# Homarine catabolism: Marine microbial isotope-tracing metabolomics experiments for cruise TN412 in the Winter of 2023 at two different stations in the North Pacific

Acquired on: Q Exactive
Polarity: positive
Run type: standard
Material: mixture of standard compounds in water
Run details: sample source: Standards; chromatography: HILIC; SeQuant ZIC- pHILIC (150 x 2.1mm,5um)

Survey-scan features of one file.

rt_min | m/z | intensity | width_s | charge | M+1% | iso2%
1.92 | 384.358 | 3.6e4 | 63 | - | - | -
1.92 | 289.248 | 2.8e4 | 7 | - | - | -
1.94 | 164.136 | 3.1e4 | 19 | - | - | -
1.94 | 227.212 | 2.9e4 | 11 | - | - | -
1.96 | 492.323 | 3.9e4 | 19 | - | - | -
1.96 | 310.061 | 3.0e4 | 6 | - | - | -
1.96 | 199.169 | 2.6e4 | 13 | - | - | -
1.97 | 293.093 | 3.4e4 | 4 | - | - | -
1.99 | 112.050 | 4.4e4 | 14 | - | - | -
2.00 | 136.112 | 1.4e5 | 12 | - | - | -
2.00 | 95.024 | 1.1e5 | 53 | - | - | -
2.00 | 239.149 | 5.1e4 | 20 | - | - | -
2.02 | 213.094 | 3.8e4 | 62 | - | - | -
2.02 | 199.180 | 3.8e4 | 27 | - | - | -
2.02 | 171.138 | 3.1e4 | 19 | - | - | -
2.03 | 536.325 | 1.1e5 | 12 | - | - | -
2.03 | 583.338 | 6.2e4 | 12 | - | - | -
2.03 | 420.146 | 5.1e4 | 14 | - | - | -
2.05 | 257.153 | 1.4e5 | 72 | - | - | -
2.05 | 644.245 | 4.2e4 | 11 | - | - | -
2.05 | 131.118 | 3.3e4 | 18 | - | - | -
2.05 | 727.386 | 3.1e4 | 9 | - | - | -
2.06 | 520.355 | 1.3e5 | 14 | - | - | -
2.06 | 135.102 | 1.3e5 | 7 | - | - | -
2.06 | 152.128 | 1.2e5 | 6 | - | - | -
2.06 | 117.091 | 5.2e4 | 7 | - | - | -
2.06 | 582.245 | 5.0e4 | 24 | - | - | -
2.06 | 117.102 | 3.8e4 | 32 | - | - | -
2.06 | 708.511 | 3.2e4 | 14 | - | - | -
2.06 | 109.102 | 3.0e4 | 26 | - | - | -
2.06 | 141.113 | 2.5e4 | 7 | - | - | -
2.08 | 561.266 | 6.8e4 | 14 | - | - | -
2.08 | 515.315 | 4.0e4 | 9 | - | - | -
2.08 | 312.229 | 3.8e4 | 25 | - | - | -
2.08 | 157.134 | 3.2e4 | 5 | - | - | -
2.08 | 766.279 | 2.7e4 | 10 | - | - | -
2.09 | 429.279 | 4.5e4 | 29 | - | - | -
2.09 | 619.361 | 2.8e4 | 7 | - | - | -
2.09 | 240.171 | 2.7e4 | 17 | - | - | -
2.11 | 358.234 | 1.1e5 | 28 | - | - | -
